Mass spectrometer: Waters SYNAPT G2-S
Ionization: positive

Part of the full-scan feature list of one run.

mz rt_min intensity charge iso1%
1181.708 6.12 2.8e4 - -
1110.841 6.12 2.2e4 - -
1050.632 6.12 2.1e4 - -
1168.268 6.12 8.7e3 - -
1101.647 6.14 4.1e4 - -
1182.076 6.14 3.2e4 - -
1112.608 6.15 2.8e4 - -
1098.009 6.15 1.6e4 - -
1039.629 6.17 2.4e4 - -
1169.327 6.19 2.8e4 - -
1169.133 6.19 9.0e3 - -
1097.531 6.22 6.1e4 - -
1100.535 6.22 4.1e4 - -
1112.078 6.22 3.2e4 - -
1097.842 6.22 2.6e4 - -
1101.598 6.22 1.6e4 - -
1170.266 6.23 4.3e4 - -
1040.293 6.23 8.8e3 - -
984.749 6.27 2.2e4 - -
1101.254 6.27 2.2e4 - -
1097.575 6.27 1.9e4 - -
985.699 6.27 1.8e4 - -
985.799 6.27 1.2e4 - -
218.154 6.28 4.4e4 - -
1040.620 6.28 2.6e4 - -
1040.348 6.28 1.8e4 - -
1040.517 6.28 1.7e4 - -
202.123 6.28 8.6e3 - -
1100.600 6.30 1.9e4 - -
1039.455 6.30 1.4e4 - -
985.965 6.30 8.5e3 - -
1101.716 6.32 3.4e4 - -
1097.665 6.32 1.7e4 - -
1112.324 6.32 1.3e4 - -
1100.424 6.32 8.9e3 - -
1097.938 6.34 1.7e4 - -
1112.147 6.34 1.0e4 - -
1050.576 6.34 8.3e3 - -
1170.199 6.35 3.2e4 - -
1170.630 6.35 2.2e4 - -
1169.324 6.35 8.8e3 2 172
1101.486 6.37 1.4e4 - -
1101.313 6.37 9.1e3 - -
1170.459 6.39 5.2e4 - -
1039.293 6.39 1.4e4 - -
1170.008 6.39 1.3e4 - -
1166.459 6.39 1.0e4 - -
1040.305 6.40 3.7e4 - -
1036.732 6.40 1.3e4 - -
237.149 6.40 8.1e3 - -
1047.631 6.46 1.3e4 - -
1040.453 6.46 1.1e4 - -
1181.958 6.48 1.6e4 - -
1040.510 6.52 8.3e3 - -
1101.719 6.54 2.1e4 - -
1170.700 6.54 1.6e4 - -
1170.269 6.54 9.1e3 - -
1101.307 6.54 8.2e3 - -
1100.543 6.54 8.1e3 - -
1100.602 6.54 8.0e3 1 77
268.154 6.75 4.0e4 - -
943.526 6.84 3.9e4 - -
346.168 6.87 5.1e4 1 17
179.143 6.87 9.1e3 1 14
376.260 7.19 9.7e3 1 20
230.248 7.29 2.1e4 1 14
453.167 7.41 1.2e4 - -
337.105 7.56 1.6e4 - -
354.285 7.64 1.6e4 1 20
304.300 7.78 3.5e4 1 19
258.279 7.80 1.7e4 1 17
520.339 7.84 1.8e4 1 29
478.293 7.93 1.6e4 - -
520.340 7.95 2.4e5 1 24
332.331 8.02 4.1e4 - -
332.331 8.10 1.4e5 1 21
365.136 8.11 1.4e4 1 22
421.232 8.16 2.8e4 1 15
399.250 8.16 2.5e4 - -
437.206 8.16 8.3e3 - -
489.209 8.18 1.6e4 1 22
644.458 8.18 1.1e4 1 35
505.183 8.18 1.0e4 - -
688.483 8.18 8.4e3 1 29
496.340 8.20 1.1e5 - -
335.126 8.20 1.9e4 1 19
351.099 8.20 1.1e4 - -
473.308 8.20 7.8e3 1 29
332.332 8.22 5.6e5 1 20
517.334 8.22 1.5e4 1 27
600.432 8.22 1.1e4 1 34
556.405 8.22 9.1e3 1 27
240.269 8.22 8.2e3 - -
402.357 8.23 2.2e4 1 24
284.331 8.30 6.9e4 1 19
522.355 8.32 2.8e4 1 31
482.360 8.36 2.6e4 - -
326.378 8.38 2.9e4 - -
360.363 8.48 2.4e4 1 28
360.363 8.60 9.9e4 1 23
430.389 8.65 2.1e4 1 28
556.442 8.75 1.2e4 1 29
512.416 8.77 1.4e4 1 26
468.389 8.77 1.3e4 1 29
524.371 8.77 1.1e4 1 31
363.311 8.79 1.8e4 1 21
407.337 8.79 1.3e4 1 21
269.100 8.86 1.3e4 - -
388.394 8.99 1.1e4 1 24
526.431 9.04 8.0e3 1 32
377.326 9.06 8.4e3 1 25
482.405 9.06 8.0e3 1 24
770.562 9.29 8.2e3 1 48
726.536 9.31 1.1e4 1 42
682.510 9.32 1.1e4 1 38
391.342 9.32 9.9e3 1 25
638.484 9.32 8.5e3 1 35
522.597 9.71 9.3e3 1 38
413.266 9.98 4.5e4 1 23
429.240 9.98 4.2e4 1 22
393.297 9.98 1.7e4 - -
409.271 9.98 8.1e3 - -
593.441 10.40 8.1e3 2 55
441.297 10.51 1.4e4 1 26
457.271 10.51 1.0e4 1 26
870.650 10.63 7.9e3 1 54
826.624 10.69 1.2e4 1 43
509.323 10.72 4.3e4 1 29
493.349 10.72 2.7e4 1 33
327.253 10.72 1.5e4 1 18
488.394 10.72 1.0e4 1 34
782.598 10.75 1.1e4 1 43
738.572 10.82 1.0e4 1 43
663.454 11.47 1.7e4 1 43
685.435 11.47 1.3e4 1 41
701.409 11.49 1.3e4 1 42
537.355 11.67 9.6e4 1 26
521.381 11.67 3.5e4 1 29
516.426 11.67 2.2e4 1 29
355.284 11.67 1.6e4 1 18
550.629 12.55 6.1e4 1 37
565.387 13.03 1.2e4 1 30
230.890 13.10 3.3e4 - -
214.918 13.10 2.6e4 - -
232.891 13.10 8.3e3 - -
982.229 13.20 2.9e4 - -
984.854 13.20 1.1e4 - -
1101.369 13.20 1.1e4 - -
1097.720 13.20 1.0e4 - -
1101.547 13.20 9.7e3 - -
1169.325 13.20 9.1e3 1 63
1097.664 13.20 9.1e3 - -
1097.779 13.20 8.8e3 - -
1036.792 13.20 8.3e3 - -
984.700 13.20 8.2e3 1 83
1036.738 13.20 8.0e3 - -
1039.513 13.20 7.9e3 1 55
1101.604 13.20 7.9e3 - -
